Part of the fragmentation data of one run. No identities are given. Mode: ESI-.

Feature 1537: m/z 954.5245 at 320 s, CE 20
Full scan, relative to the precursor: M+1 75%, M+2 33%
- 954.5222 <100%>
- 952.5278 <21%>
- 543.2051 <9%>
- 542.2057 <8%>
- 893.5331 <7%>
- 541.2003 <6%>
- 306.3735 <4%>
- 541.2292 <4%>
- 527.1848 <4%>
- 556.1967 <3%>

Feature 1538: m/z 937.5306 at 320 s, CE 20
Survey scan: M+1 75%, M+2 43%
- 937.5280 <100%>
- 541.2081 <26%>
- 542.2115 <10%>
- 526.1840 <9%>
- 891.5232 <7%>
- 540.1973 <5%>
- 527.1863 <5%>
- 892.5264 <5%>
- 613.2275 <5%>
- 543.2136 <5%>

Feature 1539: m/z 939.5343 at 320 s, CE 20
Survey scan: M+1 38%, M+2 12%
- 939.5326 <100%>
- 937.5282 <45%>
- 542.2111 <28%>
- 541.2085 <27%>
- 543.2106 <15%>
- 527.1866 <10%>
- 526.1852 <9%>
- 892.5309 <9%>
- 893.5281 <8%>
- 613.2294 <6%>

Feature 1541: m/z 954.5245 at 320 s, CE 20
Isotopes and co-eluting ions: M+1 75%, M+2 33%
- 954.5377 <100%>
- 939.1821 <43%>
- 616.3951 <18%>
- 952.5418 <9%>
- 893.4889 <8%>
- 540.2165 <6%>
- 544.2296 <5%>
- 543.1769 <5%>
- 543.2156 <5%>
- 527.1863 <4%>

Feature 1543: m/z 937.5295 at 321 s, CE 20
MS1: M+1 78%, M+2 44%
- 937.5283 <100%>
- 541.2079 <30%>
- 542.2102 <13%>
- 526.1842 <13%>
- 891.5332 <8%>
- 540.1996 <7%>
- 892.5252 <6%>
- 543.2060 <6%>
- 527.1876 <5%>
- 613.2307 <5%>

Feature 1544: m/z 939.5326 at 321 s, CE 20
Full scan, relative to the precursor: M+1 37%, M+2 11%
- 939.5334 <100%>
- 937.5328 <51%>
- 542.2096 <27%>
- 541.2086 <26%>
- 527.1823 <12%>
- 543.2097 <11%>
- 892.5305 <11%>
- 526.1887 <10%>
- 528.1896 <8%>
- 613.2272 <8%>

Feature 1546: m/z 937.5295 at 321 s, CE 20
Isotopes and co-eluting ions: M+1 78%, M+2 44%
- 937.5293 <100%>
- 541.2079 <24%>
- 542.2142 <12%>
- 526.1859 <10%>
- 891.5231 <7%>
- 543.2097 <5%>
- 527.1838 <5%>
- 540.1993 <5%>
- 892.5263 <3%>
- 613.2223 <3%>

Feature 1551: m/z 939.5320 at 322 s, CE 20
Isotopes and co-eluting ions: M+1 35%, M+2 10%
- 939.5370 <100%>
- 937.5321 <45%>
- 542.2124 <27%>
- 541.2073 <18%>
- 543.2124 <12%>
- 527.1861 <10%>
- 892.5383 <9%>
- 526.1841 <9%>
- 528.1923 <7%>
- 893.5419 <7%>

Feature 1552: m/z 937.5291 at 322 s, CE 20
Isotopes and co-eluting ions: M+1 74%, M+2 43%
- 937.5325 <100%>
- 541.2080 <29%>
- 542.2155 <12%>
- 526.1866 <11%>
- 891.5240 <8%>
- 613.2260 <5%>
- 893.5234 <4%>
- 892.5294 <4%>
- 612.2200 <4%>
- 527.1849 <4%>

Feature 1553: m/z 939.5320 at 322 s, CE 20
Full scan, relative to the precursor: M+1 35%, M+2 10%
- 939.5349 <100%>
- 937.5274 <44%>
- 541.2134 <30%>
- 542.2119 <28%>
- 543.2118 <20%>
- 892.5403 <13%>
- 528.1998 <10%>
- 527.1984 <9%>
- 526.2005 <6%>
- 612.2172 <6%>

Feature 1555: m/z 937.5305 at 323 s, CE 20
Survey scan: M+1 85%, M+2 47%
- 937.5362 <100%>
- 541.2093 <25%>
- 542.2158 <11%>
- 526.1959 <8%>
- 540.2029 <7%>
- 891.5312 <6%>
- 613.2330 <5%>
- 543.2120 <4%>
- 527.1946 <4%>
- 612.2244 <4%>

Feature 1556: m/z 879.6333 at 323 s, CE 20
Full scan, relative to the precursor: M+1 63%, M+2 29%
- 842.6583 <100%>
- 879.6432 <43%>
- 843.6526 <33%>
- 845.6936 <32%>
- 438.3849 <25%>
- 439.4050 <25%>
- 383.3687 <22%>
- 277.2186 <18%>
- 438.4152 <18%>
- 843.6996 <14%>

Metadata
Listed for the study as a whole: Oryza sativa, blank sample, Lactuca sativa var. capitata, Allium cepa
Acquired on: Waters Xevo G2 Q-Tof
Sample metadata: cultivar: Samuki shirouri; growth med: soil (promix and vermiculite); organism: Cucumis melo; tissue: leaf, stem
Project: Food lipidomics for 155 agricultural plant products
